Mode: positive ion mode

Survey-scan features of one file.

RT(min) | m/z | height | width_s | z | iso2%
0.14 | 114.959 | 3.6e1 | 4 | - | -
0.22 | 186.969 | 1.1e2 | 11 | - | -
0.31 | 297.081 | 4.2e1 | 37 | - | -
0.43 | 147.953 | 3.3e1 | 16 | - | -
0.46 | 281.053 | 3.1e1 | 29 | - | -
0.51 | 130.969 | 2.6e1 | 9 | - | -
0.53 | 141.959 | 1.2e2 | 15 | - | -
0.58 | 125.965 | 2.8e1 | 7 | - | -
0.63 | 117.958 | 3.4e1 | 9 | - | -
0.73 | 146.164 | 2.2e2 | 7 | - | -
0.73 | 128.020 | 1.1e2 | 5 | - | -
0.73 | 429.847 | 1.0e2 | 5 | - | -
0.73 | 416.877 | 7.2e1 | 4 | - | -
0.75 | 572.832 | 4.6e2 | 4 | 1 | 47
0.75 | 112.007 | 2.6e2 | 6 | - | -
0.75 | 426.898 | 1.0e2 | 4 | - | -
0.75 | 575.825 | 8.1e1 | 4 | - | -
0.75 | 413.869 | 8.0e1 | 4 | - | -
0.75 | 687.806 | 7.8e1 | 4 | - | -
0.75 | 114.989 | 7.6e1 | 5 | - | -
0.75 | 428.894 | 4.9e1 | 5 | - | -
0.77 | 458.850 | 1.4e3 | 4 | - | -
0.77 | 474.828 | 1.2e3 | 5 | - | -
0.77 | 198.936 | 1.1e3 | 6 | 1 | 28
0.77 | 344.870 | 9.0e2 | 6 | - | -
0.77 | 110.005 | 8.9e2 | 6 | - | -
0.77 | 125.985 | 6.8e2 | 6 | - | -
0.77 | 588.809 | 6.7e2 | 4 | - | -
0.77 | 442.873 | 5.3e2 | 4 | - | -
0.77 | 328.895 | 4.9e2 | 5 | - | -
0.77 | 460.850 | 3.2e2 | 4 | - | -
0.77 | 111.010 | 2.5e2 | 6 | - | -
0.77 | 590.813 | 2.2e2 | 4 | - | -
0.77 | 223.988 | 2.2e2 | 4 | - | -
0.77 | 239.966 | 1.9e2 | 4 | - | -
0.77 | 702.788 | 1.9e2 | 4 | - | -
0.77 | 218.910 | 1.3e2 | 5 | - | -
0.77 | 330.896 | 1.2e2 | 4 | - | -
0.77 | 183.964 | 1.0e2 | 5 | - | -
0.77 | 606.799 | 1.0e2 | 4 | - | -
0.77 | 224.990 | 9.5e1 | 4 | - | -
0.77 | 531.817 | 9.3e1 | 4 | - | -
0.77 | 597.799 | 9.0e1 | 4 | - | -
0.77 | 661.778 | 8.9e1 | 4 | - | -
0.77 | 592.810 | 8.8e1 | 4 | - | -
0.77 | 605.796 | 8.6e1 | 4 | - | -
0.77 | 576.823 | 8.6e1 | 4 | - | -
0.77 | 672.808 | 7.6e1 | 4 | - | -
0.77 | 544.834 | 7.5e1 | 4 | - | -
0.77 | 726.752 | 7.1e1 | 6 | - | -
0.77 | 400.900 | 6.9e1 | 4 | - | -
0.77 | 559.840 | 6.1e1 | 4 | - | -
0.77 | 840.730 | 6.0e1 | 4 | - | -
0.77 | 530.853 | 3.7e1 | 4 | - | -
0.87 | 120.065 | 6.5e1 | 5 | - | -
0.88 | 148.059 | 3.4e2 | 4 | - | -
0.88 | 102.055 | 7.2e1 | 3 | - | -
0.92 | 160.947 | 2.9e1 | 9 | - | -
0.95 | 116.070 | 2.6e2 | 3 | - | -
0.95 | 444.062 | 7.3e1 | 4 | - | -
0.95 | 247.044 | 5.8e1 | 6 | - | -
0.97 | 381.075 | 1.2e3 | 5 | - | -
0.97 | 263.014 | 3.2e2 | 6 | 1 | -
0.97 | 396.045 | 1.8e2 | 6 | - | -
0.97 | 490.173 | 1.2e2 | 6 | - | -
0.97 | 127.039 | 9.8e1 | 4 | - | -
0.97 | 145.050 | 7.8e1 | 4 | - | -
0.97 | 275.992 | 7.1e1 | 3 | - | -
0.97 | 115.037 | 4.2e1 | 4 | - | -
0.97 | 189.040 | 3.8e1 | 5 | - | -
0.99 | 497.007 | 5.2e1 | 8 | - | -
1.00 | 533.064 | 2.1e2 | 10 | - | -
1.00 | 495.970 | 5.4e1 | 13 | - | -
1.00 | 230.989 | 4.4e1 | 10 | - | -
1.00 | 157.012 | 3.5e1 | 16 | - | -
1.02 | 130.085 | 2.6e2 | 8 | 1 | -
1.02 | 229.957 | 4.9e1 | 6 | - | -
1.02 | 441.010 | 3.3e1 | 11 | - | -
1.07 | 277.027 | 3.0e1 | 12 | - | -
1.09 | 171.968 | 2.7e1 | 11 | - | -
1.11 | 172.976 | 6.0e1 | 15 | - | -
1.11 | 187.982 | 4.0e1 | 8 | - | -
1.11 | 317.962 | 3.8e1 | 7 | - | -
1.12 | 169.976 | 5.1e1 | 13 | - | -
1.12 | 450.848 | 3.6e1 | 10 | - | -
1.12 | 190.947 | 2.7e1 | 13 | - | -
1.12 | 250.969 | 2.6e1 | 12 | - | -
1.14 | 326.964 | 2.1e2 | 12 | - | -
1.14 | 277.969 | 1.4e2 | 10 | - | -
1.14 | 321.960 | 8.8e1 | 10 | - | -
1.14 | 452.847 | 4.6e1 | 11 | - | -
1.14 | 189.961 | 4.2e1 | 7 | - | -
1.14 | 629.984 | 3.2e1 | 12 | - | -
1.14 | 393.972 | 3.0e1 | 6 | - | -
1.16 | 324.967 | 4.6e2 | 13 | - | -
1.16 | 231.972 | 1.7e2 | 14 | - | -
1.17 | 236.953 | 9.2e1 | 14 | - | -
1.17 | 187.979 | 5.9e1 | 13 | - | -
1.17 | 185.972 | 4.1e1 | 5 | - | -
1.17 | 398.984 | 2.7e1 | 6 | - | -
